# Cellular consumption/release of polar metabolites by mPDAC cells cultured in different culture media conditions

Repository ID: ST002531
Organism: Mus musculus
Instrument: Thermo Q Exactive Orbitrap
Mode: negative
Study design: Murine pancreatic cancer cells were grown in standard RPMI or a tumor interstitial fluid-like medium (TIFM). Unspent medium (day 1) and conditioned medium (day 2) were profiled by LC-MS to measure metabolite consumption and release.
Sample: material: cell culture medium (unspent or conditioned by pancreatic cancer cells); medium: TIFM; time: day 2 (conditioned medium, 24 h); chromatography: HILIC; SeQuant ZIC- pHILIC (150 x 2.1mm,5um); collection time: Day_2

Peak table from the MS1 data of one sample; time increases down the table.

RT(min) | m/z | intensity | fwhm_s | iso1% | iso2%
15.48 | 194.899 | 3.9e4 | 23 | - | -
15.48 | 291.896 | 3.0e4 | 66 | - | -
15.50 | 112.938 | 8.2e4 | 19 | - | -
15.50 | 159.496 | 3.7e4 | 28 | - | -
15.50 | 115.004 | 3.5e4 | 29 | - | -
15.52 | 172.967 | 3.7e4 | 13 | - | -
15.52 | 334.974 | 2.5e4 | 7 | - | -
15.52 | 130.088 | 2.2e4 | 13 | - | -
15.52 | 118.934 | 2.1e4 | 13 | - | -
15.54 | 423.958 | 2.1e4 | 7 | - | -
15.54 | 420.857 | 2.0e4 | 53 | - | -
15.56 | 94.994 | 1.7e5 | 5 | - | -
15.56 | 136.045 | 3.3e4 | 21 | - | -
15.56 | 115.922 | 2.4e4 | 16 | - | -
15.58 | 172.952 | 3.8e4 | 19 | - | -
15.62 | 637.966 | 2.8e4 | 22 | - | -
15.62 | 423.944 | 2.7e4 | 9 | - | -
15.62 | 292.202 | 2.0e4 | 34 | - | -
15.68 | 94.994 | 1.8e5 | 7 | - | -
15.68 | 423.990 | 2.8e4 | 5 | - | -
15.70 | 172.966 | 3.3e4 | 19 | - | -
15.72 | 83.037 | 1.9e4 | 54 | - | -
15.74 | 865.178 | 2.5e4 | 51 | - | -
15.74 | 662.403 | 2.4e4 | 28 | - | -
15.81 | 350.364 | 2.1e4 | 33 | - | -
15.87 | 94.994 | 1.8e5 | 10 | - | -
15.89 | 238.894 | 2.0e5 | 17 | - | -
15.89 | 159.488 | 3.1e4 | 10 | - | -
15.91 | 94.984 | 9.5e4 | 36 | - | -
15.91 | 260.876 | 3.5e4 | 22 | - | -
15.93 | 318.861 | 4.8e4 | 13 | - | -
15.93 | 172.952 | 4.0e4 | 22 | - | -
15.93 | 115.004 | 3.9e4 | 12 | - | -
15.95 | 239.873 | 2.1e4 | 19 | - | -
15.95 | 236.872 | 2.1e4 | 39 | - | -
16.01 | 159.495 | 3.3e4 | 10 | - | -
16.01 | 116.026 | 1.9e4 | 13 | - | -
16.03 | 474.846 | 2.5e4 | 36 | - | -
16.07 | 172.953 | 3.6e4 | 10 | - | -
16.09 | 94.978 | 8.4e4 | 47 | - | -
16.09 | 423.976 | 2.9e4 | 9 | - | -
16.09 | 553.759 | 2.1e4 | 6 | - | -
16.13 | 398.828 | 2.2e4 | 27 | - | -
16.13 | 865.169 | 1.9e4 | 10 | - | -
16.15 | 172.967 | 3.3e4 | 12 | - | -
16.17 | 136.045 | 3.1e4 | 23 | - | -
16.25 | 753.657 | 2.2e4 | 16 | - | -
16.41 | 94.994 | 2.2e5 | 34 | - | -
